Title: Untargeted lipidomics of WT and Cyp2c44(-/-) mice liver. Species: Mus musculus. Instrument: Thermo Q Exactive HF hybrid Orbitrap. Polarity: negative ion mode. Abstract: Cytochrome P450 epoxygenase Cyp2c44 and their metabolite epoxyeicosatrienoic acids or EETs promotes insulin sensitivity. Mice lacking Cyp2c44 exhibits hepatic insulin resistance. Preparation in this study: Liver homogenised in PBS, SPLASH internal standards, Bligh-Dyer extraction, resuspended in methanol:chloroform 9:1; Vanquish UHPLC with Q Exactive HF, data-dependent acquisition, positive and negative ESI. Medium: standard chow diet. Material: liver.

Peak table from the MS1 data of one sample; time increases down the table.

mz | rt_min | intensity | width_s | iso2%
681.4943 | 6.10 | 3.8e5 | 9 | -
593.4429 | 6.10 | 3.7e5 | 9 | -
315.1096 | 6.10 | 3.6e5 | 9 | -
653.4988 | 6.10 | 3.6e5 | 9 | -
555.4272 | 6.10 | 3.5e5 | 9 | -
429.2862 | 6.10 | 3.5e5 | 8 | -
585.4376 | 6.10 | 3.4e5 | 8 | -
527.4320 | 6.10 | 3.3e5 | 11 | -
443.1542 | 6.10 | 3.3e5 | 8 | -
369.1558 | 6.10 | 3.3e5 | 5 | -
488.0745 | 6.10 | 3.3e5 | 4 | -
401.1826 | 6.10 | 3.2e5 | 9 | -
495.3701 | 6.10 | 3.2e5 | 8 | -
651.4847 | 6.10 | 3.1e5 | 9 | -
891.4708 | 6.10 | 3.1e5 | 14 | -
918.4987 | 6.10 | 3.1e5 | 12 | -
301.0939 | 6.10 | 3.0e5 | 8 | -
628.3614 | 6.10 | 2.9e5 | 5 | -
289.0936 | 6.10 | 2.9e5 | 9 | -
709.5262 | 6.10 | 2.9e5 | 9 | -
621.4366 | 6.10 | 2.9e5 | 6 | -
697.4891 | 6.10 | 2.9e5 | 9 | -
459.2245 | 6.10 | 2.9e5 | 9 | -
679.4790 | 6.10 | 2.9e5 | 8 | -
737.5217 | 6.10 | 2.9e5 | 8 | -
245.0668 | 6.10 | 2.8e5 | 8 | -
669.4940 | 6.10 | 2.8e5 | 9 | -
417.1778 | 6.10 | 2.8e5 | 9 | -
555.3898 | 6.10 | 2.8e5 | 8 | -
521.3851 | 6.10 | 2.7e5 | 4 | -
654.5056 | 6.10 | 2.7e5 | 7 | -
445.2453 | 6.10 | 2.6e5 | 9 | -
475.2191 | 6.10 | 2.6e5 | 9 | -
341.1247 | 6.10 | 2.6e5 | 9 | -
413.3279 | 6.10 | 2.6e5 | 8 | -
669.4577 | 6.10 | 2.6e5 | 9 | -
247.0824 | 6.10 | 2.6e5 | 10 | -
844.4986 | 6.10 | 2.6e5 | 11 | -
699.5045 | 6.10 | 2.6e5 | 9 | -
287.1506 | 6.10 | 2.6e5 | 10 | -
571.4580 | 6.10 | 2.5e5 | 8 | -
435.2233 | 6.10 | 2.5e5 | 8 | -
503.2509 | 6.10 | 2.5e5 | 9 | -
429.2127 | 6.10 | 2.5e5 | 8 | -
257.0670 | 6.10 | 2.5e5 | 9 | -
457.2085 | 6.10 | 2.4e5 | 10 | -
671.4735 | 6.10 | 2.4e5 | 11 | -
391.1989 | 6.10 | 2.4e5 | 9 | -
229.0718 | 6.10 | 2.4e5 | 10 | -
665.4636 | 6.10 | 2.4e5 | 8 | -
533.2611 | 6.10 | 2.3e5 | 11 | -
377.1829 | 6.10 | 2.3e5 | 7 | -
505.2658 | 6.10 | 2.3e5 | 10 | -
333.1199 | 6.10 | 2.2e5 | 9 | -
482.4295 | 6.10 | 2.2e5 | 10 | -
419.2291 | 6.10 | 2.2e5 | 9 | -
385.2609 | 6.10 | 2.2e5 | 7 | -
551.3958 | 6.10 | 2.1e5 | 8 | -
341.2335 | 6.10 | 2.0e5 | 11 | -
443.3018 | 6.10 | 2.0e5 | 4 | -
401.2186 | 6.10 | 2.0e5 | 9 | -
555.4623 | 6.10 | 1.8e5 | 9 | -
275.1504 | 6.10 | 1.7e5 | 11 | -
405.2134 | 6.10 | 1.7e5 | 11 | -
730.4304 | 6.12 | 9.0e5 | 5 | -
677.4556 | 6.12 | 8.2e5 | 5 | -
826.4883 | 6.12 | 7.8e5 | 9 | -
636.3503 | 6.12 | 7.6e5 | 6 | -
345.1561 | 6.12 | 7.1e5 | 8 | -
950.4887 | 6.12 | 6.9e5 | 9 | -
311.1696 | 6.12 | 5.9e5 | 4 | -
477.2343 | 6.12 | 4.3e5 | 8 | -
842.4827 | 6.12 | 4.2e5 | 11 | -
452.2791 | 6.12 | 4.2e5 | 4 | -
285.0984 | 6.12 | 4.1e5 | 9 | -
824.4738 | 6.12 | 4.0e5 | 8 | -
621.4732 | 6.12 | 3.7e5 | 9 | -
884.4928 | 6.12 | 3.6e5 | 8 | -
469.3171 | 6.12 | 3.6e5 | 9 | -
415.1984 | 6.12 | 3.6e5 | 8 | -
479.2791 | 6.12 | 3.5e5 | 4 | -
679.5148 | 6.12 | 3.3e5 | 9 | -
347.1358 | 6.12 | 3.2e5 | 9 | -
368.2803 | 6.12 | 3.2e5 | 4 | -
535.4010 | 6.12 | 3.2e5 | 8 | -
343.1768 | 6.12 | 3.1e5 | 9 | -
674.3677 | 6.12 | 3.1e5 | 8 | -
445.2086 | 6.12 | 3.0e5 | 9 | -
566.4505 | 6.12 | 2.9e5 | 9 | -
507.3700 | 6.12 | 2.8e5 | 8 | -
660.3874 | 6.12 | 2.8e5 | 7 | -
485.3856 | 6.12 | 2.7e5 | 8 | -
383.2808 | 6.12 | 2.7e5 | 9 | -
405.1773 | 6.12 | 2.6e5 | 9 | -
946.5322 | 6.12 | 2.6e5 | 23 | -
217.0719 | 6.12 | 2.6e5 | 9 | -
569.4045 | 6.12 | 2.6e5 | 8 | -
508.4088 | 6.12 | 2.5e5 | 9 | -
413.1824 | 6.12 | 2.3e5 | 8 | -
637.5039 | 6.12 | 2.2e5 | 8 | -
353.2008 | 6.12 | 2.2e5 | 4 | -
625.4325 | 6.12 | 2.2e5 | 10 | -
725.5212 | 6.12 | 2.1e5 | 9 | -
651.4489 | 6.12 | 2.0e5 | 6 | -
361.1879 | 6.12 | 2.0e5 | 11 | -
305.1248 | 6.12 | 1.9e5 | 10 | -
225.1136 | 6.12 | 1.7e5 | 19 | -
523.4009 | 6.14 | 1.1e6 | 9 | -
539.4324 | 6.14 | 1.1e6 | 9 | -
509.3853 | 6.14 | 9.0e5 | 9 | -
496.4092 | 6.14 | 6.0e5 | 9 | -
315.1459 | 6.14 | 5.1e5 | 10 | -
403.1978 | 6.14 | 5.0e5 | 9 | -
650.3672 | 6.14 | 5.0e5 | 5 | -
641.4624 | 6.14 | 4.4e5 | 9 | -
359.1717 | 6.14 | 4.1e5 | 9 | -
627.4839 | 6.14 | 4.0e5 | 9 | -
259.0825 | 6.14 | 3.8e5 | 9 | -
293.1791 | 6.14 | 3.7e5 | 8 | -
563.4314 | 6.14 | 3.6e5 | 8 | -
357.1560 | 6.14 | 3.6e5 | 8 | -
271.0827 | 6.14 | 3.6e5 | 8 | -
724.4059 | 6.14 | 3.5e5 | 7 | -
433.2085 | 6.14 | 3.5e5 | 8 | -
595.4221 | 6.14 | 3.4e5 | 8 | -
472.1564 | 6.14 | 3.4e5 | 8 | -
329.1244 | 6.14 | 3.2e5 | 9 | -
385.1505 | 6.14 | 3.2e5 | 9 | -
431.2296 | 6.14 | 3.1e5 | 9 | -
840.4673 | 6.14 | 3.0e5 | 9 | -
347.1716 | 6.14 | 3.0e5 | 9 | -
711.5047 | 6.14 | 2.9e5 | 9 | -
641.4980 | 6.14 | 2.9e5 | 9 | -
914.5425 | 6.14 | 2.9e5 | 24 | -
431.1928 | 6.14 | 2.9e5 | 9 | -
303.1459 | 6.14 | 2.8e5 | 10 | -
359.1354 | 6.14 | 2.8e5 | 9 | -
481.3547 | 6.14 | 2.7e5 | 8 | -
626.4706 | 6.14 | 2.6e5 | 9 | -
313.1665 | 6.14 | 2.6e5 | 11 | -
713.5204 | 6.14 | 2.5e5 | 8 | -
739.5360 | 6.14 | 2.4e5 | 9 | -
385.1880 | 6.14 | 2.4e5 | 8 | -
301.1667 | 6.14 | 2.3e5 | 10 | -
447.1878 | 6.14 | 2.3e5 | 9 | -
683.4740 | 6.14 | 2.2e5 | 9 | -
473.2396 | 6.14 | 2.2e5 | 8 | -
723.5058 | 6.14 | 2.2e5 | 9 | -
596.4619 | 6.14 | 2.2e5 | 9 | -
461.2035 | 6.14 | 2.1e5 | 8 | -
922.4582 | 6.14 | 2.0e5 | 15 | -
345.1188 | 6.14 | 2.0e5 | 8 | -
425.2923 | 6.14 | 2.0e5 | 6 | -
415.2345 | 6.14 | 2.0e5 | 9 | -
241.0721 | 6.14 | 1.9e5 | 11 | -
513.3808 | 6.14 | 1.9e5 | 10 | -
741.5520 | 6.14 | 1.8e5 | 10 | -
355.1406 | 6.14 | 1.8e5 | 8 | -
737.5575 | 6.14 | 1.7e5 | 10 | -
517.2653 | 6.14 | 1.7e5 | 9 | -
514.4194 | 6.14 | 1.7e5 | 7 | -
325.1305 | 6.14 | 1.6e5 | 9 | -
389.1464 | 6.14 | 1.6e5 | 9 | -
285.1712 | 6.14 | 1.5e5 | 11 | -
339.2330 | 6.15 | 1.2e6 | 5 | -
245.1032 | 6.15 | 1.1e6 | 10 | -
581.4425 | 6.15 | 9.5e5 | 10 | -
460.3649 | 6.15 | 9.1e5 | 5 | -
399.2757 | 6.15 | 8.7e5 | 9 | -
479.4111 | 6.15 | 7.2e5 | 9 | -
609.4734 | 6.15 | 7.0e5 | 9 | -
483.3696 | 6.15 | 6.8e5 | 10 | -
537.4167 | 6.15 | 6.5e5 | 9 | -
541.4117 | 6.15 | 6.4e5 | 10 | -
379.3225 | 6.15 | 6.0e5 | 6 | -
425.3645 | 6.15 | 5.9e5 | 16 | -
639.4835 | 6.15 | 5.7e5 | 10 | -
287.1142 | 6.15 | 5.7e5 | 11 | -
623.4532 | 6.15 | 4.9e5 | 10 | -
552.4357 | 6.15 | 4.9e5 | 8 | -
497.3857 | 6.15 | 4.8e5 | 11 | -
465.3586 | 6.15 | 4.7e5 | 8 | -
387.2031 | 6.15 | 4.4e5 | 9 | -
465.3953 | 6.15 | 4.1e5 | 9 | -
593.4784 | 6.15 | 4.1e5 | 9 | -
447.2240 | 6.15 | 4.1e5 | 8 | -
521.4216 | 6.15 | 4.1e5 | 9 | -
395.3170 | 6.15 | 4.1e5 | 8 | -
367.2862 | 6.15 | 4.0e5 | 7 | -
387.1672 | 6.15 | 3.7e5 | 9 | -
373.1872 | 6.15 | 3.6e5 | 10 | -
599.4525 | 6.15 | 3.5e5 | 10 | -
355.2858 | 6.15 | 3.4e5 | 10 | -
343.1406 | 6.15 | 3.3e5 | 10 | -
417.2143 | 6.15 | 3.3e5 | 9 | -
261.0981 | 6.15 | 3.3e5 | 9 | -
667.4789 | 6.15 | 3.2e5 | 9 | -
299.1510 | 6.15 | 3.1e5 | 10 | -
403.1612 | 6.15 | 3.1e5 | 9 | -
688.3834 | 6.15 | 3.0e5 | 7 | -
